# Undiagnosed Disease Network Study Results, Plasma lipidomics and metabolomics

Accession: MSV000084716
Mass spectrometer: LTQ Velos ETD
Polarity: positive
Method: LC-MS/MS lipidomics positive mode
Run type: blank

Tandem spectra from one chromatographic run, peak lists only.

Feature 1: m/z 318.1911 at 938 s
mz, I(rel) %
95.092, 7
97.071, 16
99.047, 21
101.014, 6
109.073, 9
111.131, 6
113.079, 9
115.036, 7
123.009, 3
125.038, 6
127.014, 4
137.140, 3
141.120, 8
155.104, 4
157.033, 40
169.050, 11
183.111, 4
191.055, 3
243.099, 7
273.222, 3
283.135, 11
301.126, 100

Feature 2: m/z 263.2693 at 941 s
mz, I(rel) %
123.080, 3
132.138, 100
137.096, 3
203.107, 2
217.123, 2
245.117, 2
245.154, 5
245.227, 3

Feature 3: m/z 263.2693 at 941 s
mz, I(rel) %
132.165, 100
203.110, 2
205.232, 2
245.213, 19

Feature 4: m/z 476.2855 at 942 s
mz, I(rel) %
123.106, 5
249.156, 4
291.274, 4
305.200, 4
347.135, 8
357.198, 4
377.190, 5
389.383, 5
401.215, 4
403.191, 5
415.359, 9
417.249, 16
419.304, 9
421.306, 6
431.180, 5
433.336, 4
441.396, 9
442.313, 7
458.476, 15
459.334, 100
460.240, 60
469.002, 9

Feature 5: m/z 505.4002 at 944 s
mz, I(rel) %
209.006, 6
247.293, 6
253.253, 5
293.161, 5
363.302, 5
375.355, 15
385.385, 6
389.351, 6
403.331, 7
417.254, 6
443.373, 11
445.324, 20
447.495, 14
459.307, 11
460.824, 5
461.429, 6
463.260, 6
469.346, 7
470.239, 6
487.361, 100
488.360, 23
496.686, 11

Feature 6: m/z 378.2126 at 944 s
mz, I(rel) %
99.109, 30
101.108, 25
113.073, 28
115.119, 42
123.101, 30
125.076, 8
137.145, 10
141.131, 18
141.989, 10
153.051, 10
157.101, 42
191.241, 8
248.279, 29
290.183, 10
318.282, 21
320.220, 12
332.135, 8
342.265, 8
343.255, 20
360.300, 76
361.225, 100
369.768, 8

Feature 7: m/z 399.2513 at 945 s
mz, I(rel) %
199.069, 15
255.195, 3
299.190, 100
381.307, 7
399.249, 12

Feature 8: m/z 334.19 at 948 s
mz, I(rel) %
99.062, 12
101.106, 24
109.031, 17
111.017, 9
113.074, 19
115.096, 25
123.068, 10
139.169, 6
149.131, 20
157.106, 18
164.160, 7
169.090, 24
171.021, 17
215.151, 14
274.228, 11
276.083, 8
288.327, 10
290.044, 7
298.276, 6
299.197, 8
316.259, 61
317.177, 100

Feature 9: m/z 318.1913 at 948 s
mz, I(rel) %
95.073, 5
99.079, 19
101.077, 5
109.056, 6
111.060, 4
113.119, 7
115.050, 6
123.135, 5
125.081, 5
127.079, 5
137.067, 3
141.093, 5
143.120, 3
155.139, 4
157.054, 31
165.082, 3
169.098, 9
203.047, 5
243.055, 6
283.205, 11
300.265, 15
301.130, 100

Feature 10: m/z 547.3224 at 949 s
mz, I(rel) %
211.137, 6
305.131, 7
343.264, 7
371.118, 6
415.339, 7
417.285, 32
443.316, 6
447.253, 7
453.201, 7
459.245, 17
473.342, 8
485.381, 6
487.258, 21
489.388, 17
501.472, 8
503.181, 13
511.382, 10
512.478, 12
528.504, 13
529.427, 100
530.372, 57
538.737, 8

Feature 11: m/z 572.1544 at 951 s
mz, I(rel) %
184.034, 18
214.999, 3
215.128, 4
260.066, 13
262.081, 54
283.264, 2
293.046, 100
446.116, 22

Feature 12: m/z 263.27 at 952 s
mz, I(rel) %
123.081, 3
132.138, 100
137.097, 3
217.159, 2
245.118, 2
245.153, 6
245.227, 2
